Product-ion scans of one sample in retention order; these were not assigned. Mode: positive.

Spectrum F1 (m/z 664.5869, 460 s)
strong (>30%): 664.5805
medium (5-30%): 211.1442 405.2961 406.2816 660.6085 661.5844 661.6140 662.5856
weak (<5%): 221.2044 226.9945 311.2684 323.2736 601.5692 662.1005

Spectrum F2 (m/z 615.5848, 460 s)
strong (>30%): 145.1373 155.1063 233.2115 259.2204 273.2365 317.2470 334.2623 334.3314 347.3013 361.2769 427.4521 472.8988 549.5077 613.5240

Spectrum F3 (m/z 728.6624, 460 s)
strong (>30%): 728.6526
medium (5-30%): 401.3184 725.6375
weak (<5%): 207.1466 287.2305 306.2332 317.2402 402.3105 405.3441 415.3727 431.3726 483.4641 665.6587 724.6542

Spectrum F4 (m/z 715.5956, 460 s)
strong (>30%): 171.1422 211.1438 215.1121 233.1241 417.3254 419.3317 459.2924 527.4474 531.4687 713.6240 715.5851
medium (5-30%): 227.1700 337.1845 346.2903

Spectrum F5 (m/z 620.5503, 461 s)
strong (>30%): 620.5595
medium (5-30%): 617.5951
weak (<5%): 185.1410 192.1274 303.2692 305.2534 345.2836 347.3042 363.2993 365.3309 463.4564 487.4608 616.5722 618.5794

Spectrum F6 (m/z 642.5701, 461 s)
strong (>30%): 642.5787
medium (5-30%): 235.2207 261.1673 313.3519 317.2491 317.2921 477.4348 639.5933 640.5872 640.6335
weak (<5%): 305.2518 320.2376 472.3823 638.6031

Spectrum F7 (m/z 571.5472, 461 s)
strong (>30%): 571.5545
medium (5-30%): 135.1095 149.1331 181.0990 181.1606 191.1611 209.1228 311.1710 317.2487 319.2206 507.4806 559.2684 569.4685 569.5574

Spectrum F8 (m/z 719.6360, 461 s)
strong (>30%): 437.3130 717.6685 719.6442
medium (5-30%): 205.1331 227.1844 267.2321 381.2755 391.3389 417.3191 456.3989 505.4690 531.4915 715.6635 716.6503

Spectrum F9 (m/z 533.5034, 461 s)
strong (>30%): 174.1842 204.1772 276.8646 277.2401 431.3797 447.4601 531.4971 531.5458
medium (5-30%): 124.1576 137.0908 177.1546 237.2127 261.2094 517.5798

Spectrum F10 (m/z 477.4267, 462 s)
strong (>30%): 95.1088 116.0910 141.0932 153.0937 219.1564 220.1508 221.1715 253.1299 281.8596 341.2177 365.2894 459.4374 473.5381 475.4517

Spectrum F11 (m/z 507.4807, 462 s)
strong (>30%): 153.1317 164.1154 169.1416 189.1719 195.1454 201.2176 240.1336 251.1982 267.2202 297.0120 386.1328 439.9677 491.5279 505.4736

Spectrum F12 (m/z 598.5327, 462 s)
strong (>30%): 261.2120 321.3421 343.2471 345.2852 395.4720 427.4605 429.3746 453.4679 494.5472 533.5076 595.5669 596.1797 596.5460 596.6489

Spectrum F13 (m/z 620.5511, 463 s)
strong (>30%): 361.2878 397.4889 524.5118 617.5967 618.5684
medium (5-30%): 217.1696 261.2536 335.2702 363.3390 449.4388 505.4819 551.4753 608.6604 618.0443

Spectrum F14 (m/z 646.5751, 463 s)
strong (>30%): 188.1928 189.1791 190.2037 205.1404 223.1513 244.1944 317.2497 318.2595 319.2648 347.3006 586.5555 587.5580 643.6152 644.5686

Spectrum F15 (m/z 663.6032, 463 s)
strong (>30%): 97.1228 105.0939 209.1263 319.2663 405.3415 407.3097 407.3367 408.3065 477.4695 505.4755 507.5009 598.5471 660.6046 661.6248

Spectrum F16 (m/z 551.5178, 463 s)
strong (>30%): 211.1464 341.3890 549.5140
medium (5-30%): 111.0704 133.1360 195.1816 213.1682 251.1919 268.1776 321.2699 355.3459 389.7088 393.4157 395.0188

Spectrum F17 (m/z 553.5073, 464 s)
strong (>30%): 551.5021
medium (5-30%): 211.1363 267.1730 341.3737 550.4898
weak (<5%): 245.1906 415.3439 550.7335

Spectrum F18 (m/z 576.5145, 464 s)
strong (>30%): 317.2363 319.2478 507.4601 573.5112 574.5308
medium (5-30%): 144.1019 233.1220 265.1909 321.2288 377.9008 544.5023 557.7653 561.5389 574.5947

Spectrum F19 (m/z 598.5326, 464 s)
strong (>30%): 95.1098 147.1520 163.1431 262.2025 301.2401 321.2966 345.2699 395.8057 427.4501 444.4075 516.4374 533.4877 595.5564 596.5076

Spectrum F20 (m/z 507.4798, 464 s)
strong (>30%): 107.1042 159.1270 161.1225 161.8680 171.1381 231.1897 251.1722 251.1950 254.3028 315.2513 319.3035 435.0832 504.4459 505.4792

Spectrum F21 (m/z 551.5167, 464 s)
strong (>30%): 211.1386 549.4833
medium (5-30%): 94.0307 149.0979 209.1255 212.1433 216.1547 253.1023 267.1725 341.3655 349.7795 396.4073 428.3524 430.2023

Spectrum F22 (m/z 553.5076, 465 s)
strong (>30%): 551.5027
medium (5-30%): 211.1353 550.4935
weak (<5%): 446.3400 491.4610 523.8642 530.4069 550.8102 551.3906

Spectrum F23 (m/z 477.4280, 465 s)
strong (>30%): 125.0834 135.0723 153.0856 171.0989 172.1002 193.0836 305.2338 365.2675 417.3858 418.3796 475.4461
medium (5-30%): 95.1044 169.1649 405.4397

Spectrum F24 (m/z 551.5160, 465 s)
strong (>30%): 107.1047 123.0832 133.1287 153.1198 267.1689 387.3118 389.3292 447.3864 503.4585 527.0688 531.8001 544.2542 548.4515 549.4824

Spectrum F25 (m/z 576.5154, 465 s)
strong (>30%): 130.0128 223.1399 317.2402 318.2246 318.2671 319.2207 319.2588 319.2940 321.2383 421.3615 469.4618 573.5060 573.5143 574.5181

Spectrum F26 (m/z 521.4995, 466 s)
strong (>30%): 209.1540 519.4681
medium (5-30%): 129.1029 172.8783 209.0606 209.1957 243.2079 249.1548 265.1903 305.2423 314.3484 322.3540 355.3334 450.3824

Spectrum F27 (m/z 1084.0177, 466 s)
strong (>30%): 121.1601 177.1297 335.2458 544.5047 545.4518 573.5170 577.5343 589.5546 877.7451 953.7407 1079.9065 1079.9589 1081.0060 1081.9861

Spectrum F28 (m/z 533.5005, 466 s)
strong (>30%): 128.0701 149.1472 158.9973 192.1480 195.1357 200.9095 221.1689 235.1870 251.1666 467.4371 477.4625 530.4636 530.9062 531.4723

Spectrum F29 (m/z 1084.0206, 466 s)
strong (>30%): 1084.0090
weak (<5%): 169.1261 192.1507 217.0136 257.1540 266.0147 317.2379 561.5023 575.5151 595.4772 640.4711 718.6027 946.8561 1081.9879

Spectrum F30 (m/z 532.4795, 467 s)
strong (>30%): 532.4749
weak (<5%): 99.1232 195.1414 249.1687 250.1704 275.2629 277.2031 343.3633 363.3570 466.4834 488.9973 529.4846 529.5301 530.4880

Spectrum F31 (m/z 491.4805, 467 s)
strong (>30%): 235.1820 491.4754
medium (5-30%): 56.9061 82.9104 109.1099 121.1335 128.0000 177.1615 195.7957 235.2144 236.1861 237.1908 319.2885 489.4572

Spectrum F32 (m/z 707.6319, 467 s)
strong (>30%): 111.1069 705.6419 705.7045 707.6289
medium (5-30%): 211.1453 223.1468 249.1586 421.3149 451.3306 505.4594 519.4805 559.1439 704.6038 704.6779

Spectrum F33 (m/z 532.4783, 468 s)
strong (>30%): 109.1273 195.1321 199.1884 245.2336 249.1543 269.9194 277.1909 279.2062 319.9717 505.0244 517.4836 530.4318 530.4949 530.9513

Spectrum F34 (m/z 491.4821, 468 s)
strong (>30%): 235.1711
medium (5-30%): 113.0749 135.1378 150.1526 190.9428 217.8077 233.1552 235.2109 236.1786 353.2875 450.3785 488.4226 488.9030 489.4420

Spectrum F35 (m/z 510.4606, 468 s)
strong (>30%): 95.0989 169.1318 188.1366 309.2389 467.4296 507.4296 507.4620 508.4307 508.4383
medium (5-30%): 227.1685 249.7196 265.1931 275.0632 434.3849

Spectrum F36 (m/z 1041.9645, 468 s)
strong (>30%): 226.9897 235.1703 256.1937 261.1896 317.2301 338.1618 430.9931 465.3947 547.4587 550.1563 563.4969 581.5058 925.8108 1039.8994

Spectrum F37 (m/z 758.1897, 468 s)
strong (>30%): 365.1993 366.2017
medium (5-30%): 101.1147 184.1047 317.2269 367.2726 419.3074 503.3896 687.5651 754.6711 754.6774 755.6439 755.6806 756.6381

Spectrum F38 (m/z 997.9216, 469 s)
strong (>30%): 167.1000 226.9922 233.1618 317.2224 449.3030 533.4747 534.4648 535.4959 550.4583 577.4417 605.5244 993.8621 994.8705 995.8497

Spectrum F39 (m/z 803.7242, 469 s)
strong (>30%): 413.3385
medium (5-30%): 301.1918 414.3409 415.3419 801.6861
weak (<5%): 189.0488 801.6303

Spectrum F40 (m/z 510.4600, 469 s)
strong (>30%): 467.4275 468.4305
medium (5-30%): 105.0920 155.1207 161.9118 211.1699 225.1581 379.3846 413.3475 448.4377 468.4784 469.3569 507.4378 508.4257

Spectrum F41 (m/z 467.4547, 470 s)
strong (>30%): 130.0202 133.1177 151.1382 198.0079 215.1416 266.0122 267.2038 385.9821 400.3461 424.3787 429.1481 464.6512 465.3262 465.4402

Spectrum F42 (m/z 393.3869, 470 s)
strong (>30%): 149.0491
medium (5-30%): 48.0159 50.0418 121.0530 123.0505 147.8872 148.1364 150.0540 151.0575 155.1048 173.0458 213.2034 255.0609 290.8494

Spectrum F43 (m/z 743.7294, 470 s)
strong (>30%): 227.1859 254.1996 257.2092 272.2051 295.2168 300.2057 300.2298 353.2227 389.3189 413.3357 512.3842 685.5858 685.5953 741.6401

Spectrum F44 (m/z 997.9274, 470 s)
strong (>30%): 207.1407 489.4294 533.4731 995.8918
medium (5-30%): 226.9923 235.1720 261.1887 467.4693 518.4911 535.4809 537.4877 545.4907 605.5516 994.9111

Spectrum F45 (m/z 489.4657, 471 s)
strong (>30%): 233.1625
medium (5-30%): 234.1700 235.1808 487.4496 489.4595
weak (<5%): 101.0220 105.0917 117.0224 119.1118 159.1485 161.9150 171.1007 197.1875 331.2530

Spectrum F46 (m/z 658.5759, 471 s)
strong (>30%): 200.1843 219.1816 228.1866 229.1721 230.2102 247.1852 256.1818 274.1981 292.2069 374.2356 486.3749 487.3807 598.5262 655.6065

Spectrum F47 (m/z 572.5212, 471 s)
strong (>30%): 248.1794 572.5175
medium (5-30%): 146.1275 157.1304 175.1483 220.1830 230.1640 249.1886 266.1950 317.2397 400.3287 460.3677 461.3679 512.4799

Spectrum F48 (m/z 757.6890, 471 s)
strong (>30%): 365.2147 391.3631 392.3582 393.3858 432.3373 489.4587 490.4597 503.4078 559.6132 618.5764 689.6134 754.6118 754.6696 755.6746

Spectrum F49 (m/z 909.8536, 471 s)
strong (>30%): 227.1806 335.2498 447.4264 489.4682 516.4875 547.4581 572.5161 596.4615 613.5413 905.8406 906.8117 906.8288 906.9250 907.8001

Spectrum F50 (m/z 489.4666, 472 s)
strong (>30%): 233.1679
medium (5-30%): 105.0948 138.9469 159.1520 174.1615 234.1721 235.1844 236.1905 489.4600
weak (<5%): 123.1084 133.8675 147.1156 231.1528 379.3522

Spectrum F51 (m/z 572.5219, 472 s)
strong (>30%): 248.1830 572.5233
medium (5-30%): 175.1734 192.1807 202.1687 220.1827 266.2034 288.1852 317.2412 400.3332 401.3487 460.3697 461.3776 512.4866

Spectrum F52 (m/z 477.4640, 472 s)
strong (>30%): 477.4664
medium (5-30%): 422.8069
weak (<5%): 97.0896 167.0680 233.1240 249.2054 288.2301 302.3320 319.3882 351.2723 359.3465 381.2097 411.7899 444.4256

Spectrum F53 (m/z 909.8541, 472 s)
strong (>30%): 909.8610
medium (5-30%): 191.1483 227.0108 233.1746 445.4268 447.4456 505.4228 572.5073 597.5629 905.8409 906.8246 907.8140 907.8735
weak (<5%): 572.5244

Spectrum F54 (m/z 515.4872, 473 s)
strong (>30%): 233.1685
medium (5-30%): 121.1568 169.0815 233.2212 234.1733 235.1905 261.2061 262.2116 277.2460 306.3215 309.7104 513.5042 513.5441 515.4877

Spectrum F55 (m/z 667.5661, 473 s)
strong (>30%): 599.5670 600.5666 665.6457
medium (5-30%): 49.0522 105.0151 319.2531 353.3080 361.2868 601.5712 621.5558 663.5744 663.6404 664.5889 664.6296

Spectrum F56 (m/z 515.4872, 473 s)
strong (>30%): 233.1749 261.2133
medium (5-30%): 87.9248 93.0931 96.0813 111.1148 231.1536 234.1786 235.1870 262.2166 262.2486 349.2628 431.5131 512.7972

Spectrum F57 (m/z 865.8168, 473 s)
strong (>30%): 193.0874 201.1054 227.0140 304.3058 569.4871 589.5671 620.6044 625.4777 756.2701 861.8368 862.5163 862.8040 863.8087 863.9321

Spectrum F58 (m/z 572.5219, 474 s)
strong (>30%): 175.1537 200.1533 218.1619 230.1750 248.1910 315.2379 317.2486 319.2618 321.2519 365.2214 366.2444 461.3933 512.4991 513.5040

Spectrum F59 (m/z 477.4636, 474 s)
strong (>30%): 107.9740 205.1357 215.2345 221.9735 236.1235 330.2656 362.3350 363.2706 393.2316 416.3352 445.4337 459.4345 475.4124 475.4501

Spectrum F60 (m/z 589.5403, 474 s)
strong (>30%): 249.2094 307.2626 333.2544 335.2635 587.5789
medium (5-30%): 147.1116 155.1270 250.2197 305.2478 331.2422 334.2497 334.2884 336.2666 345.2900

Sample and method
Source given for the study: LapTop
Instrument: maXis
Study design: 47 runs from 96-well plate positions, measured on a maXis instrument.
Dataset: LapTop v2
